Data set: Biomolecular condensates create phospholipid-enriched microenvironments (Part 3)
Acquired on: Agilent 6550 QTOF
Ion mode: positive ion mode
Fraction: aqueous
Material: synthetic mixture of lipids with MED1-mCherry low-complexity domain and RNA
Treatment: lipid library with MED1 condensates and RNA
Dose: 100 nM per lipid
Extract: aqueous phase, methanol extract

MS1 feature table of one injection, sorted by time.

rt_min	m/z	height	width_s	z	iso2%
27.73	123.081	1.3e4	37	-	-
27.73	109.065	1.2e4	37	-	-
27.73	121.064	1.1e4	27	-	-
27.73	199.097	1.0e4	34	-	-
27.73	247.169	9.2e3	7	-	-
27.75	175.112	1.9e4	37	-	-
27.75	181.123	1.5e4	37	-	-
27.75	173.090	1.3e4	37	-	-
27.75	122.097	9.7e3	12	-	-
27.77	299.163	2.2e4	37	-	-
27.77	187.073	2.0e4	37	-	-
27.77	261.242	1.6e4	37	-	-
27.77	275.257	1.3e4	16	-	-
27.77	245.190	1.3e4	37	-	-
27.77	179.144	1.2e4	32	-	-
27.77	111.081	1.2e4	37	-	-
27.77	143.082	1.2e4	33	-	-
27.77	232.156	1.1e4	34	-	-
27.77	264.244	1.1e4	37	-	-
27.77	197.119	1.1e4	8	-	-
27.77	253.247	1.0e4	9	-	-
27.80	247.227	1.5e4	37	-	-
27.80	179.107	1.3e4	37	-	-
27.80	283.263	1.3e4	15	-	-
27.80	281.176	1.2e4	37	-	-
27.80	371.261	1.0e4	16	-	-
27.80	137.097	9.3e3	14	-	-
27.82	323.136	3.4e4	37	-	-
27.82	287.237	1.6e4	37	-	-
27.82	211.133	1.3e4	37	-	-
27.83	174.077	4.2e4	37	-	-
27.85	285.171	2.7e4	37	-	-
27.85	247.206	1.4e4	37	-	-
27.85	275.165	1.2e4	37	-	-
27.85	177.057	1.0e4	25	-	-
27.87	249.222	3.7e4	37	-	-
27.87	323.186	2.4e4	37	-	-
27.87	195.139	1.9e4	37	-	-
27.87	199.170	1.8e4	37	-	-
27.87	109.102	1.7e4	37	-	-
27.87	179.072	1.7e4	37	-	-
27.87	268.229	1.2e4	37	-	-
27.87	261.186	9.8e3	21	-	-
27.90	238.219	4.1e4	7	-	-
27.90	279.186	3.9e4	7	-	-
27.90	351.222	3.8e4	7	-	-
27.90	163.033	3.1e4	7	-	-
27.90	313.188	2.6e4	7	-	-
27.90	335.227	2.6e4	7	-	-
27.90	239.121	2.5e4	7	-	-
27.90	191.100	2.2e4	7	-	-
27.90	310.119	1.8e4	7	-	-
27.90	195.132	1.6e4	7	-	-
27.90	270.200	1.5e4	7	-	-
27.90	239.192	1.3e4	7	-	-
27.90	258.171	1.3e4	7	-	-
27.90	358.218	1.3e4	7	-	-
27.90	99.039	1.2e4	7	-	-
27.90	270.170	1.1e4	7	-	-
27.90	228.226	1.1e4	7	-	-
27.90	266.178	1.0e4	7	-	-
27.90	279.224	9.5e3	7	-	-
27.93	107.043	3.2e4	7	-	-
27.93	227.154	2.6e4	7	-	-
27.93	227.195	2.5e4	7	-	-
27.93	342.221	2.3e4	7	-	-
27.93	356.238	2.2e4	7	-	-
27.93	255.152	2.2e4	7	-	-
27.93	187.090	2.2e4	7	-	-
27.93	333.162	1.9e4	7	-	-
27.93	269.241	1.8e4	7	-	-
27.93	127.070	1.8e4	7	-	-
27.93	344.109	1.8e4	7	-	-
27.93	236.091	1.8e4	7	-	-
27.93	193.116	1.6e4	7	-	-
27.93	345.064	1.4e4	7	-	-
27.93	253.171	1.3e4	7	-	-
27.93	201.082	1.2e4	7	-	-
27.93	240.161	1.2e4	7	-	-
27.93	211.126	1.1e4	7	-	-
27.93	217.115	1.1e4	7	-	-
27.93	251.123	1.1e4	6	-	-
27.93	111.075	1.1e4	7	-	-
27.93	275.158	1.1e4	7	-	-
27.93	267.225	1.0e4	7	-	-
27.93	275.250	1.0e4	7	-	-
27.95	174.070	4.2e4	7	-	-
27.95	177.082	3.8e4	7	-	-
27.95	296.211	3.2e4	7	-	-
27.95	322.232	2.3e4	7	-	-
27.95	282.273	2.2e4	7	-	-
27.95	183.096	2.1e4	7	-	-
27.95	46.060	2.0e4	7	-	-
27.95	213.179	2.0e4	7	-	-
27.95	247.124	1.8e4	7	-	-
27.95	123.039	1.6e4	7	-	-
27.95	179.065	1.5e4	7	-	-
27.95	291.224	1.3e4	7	-	-
27.95	283.258	1.2e4	7	-	-
27.95	253.209	1.1e4	7	-	-
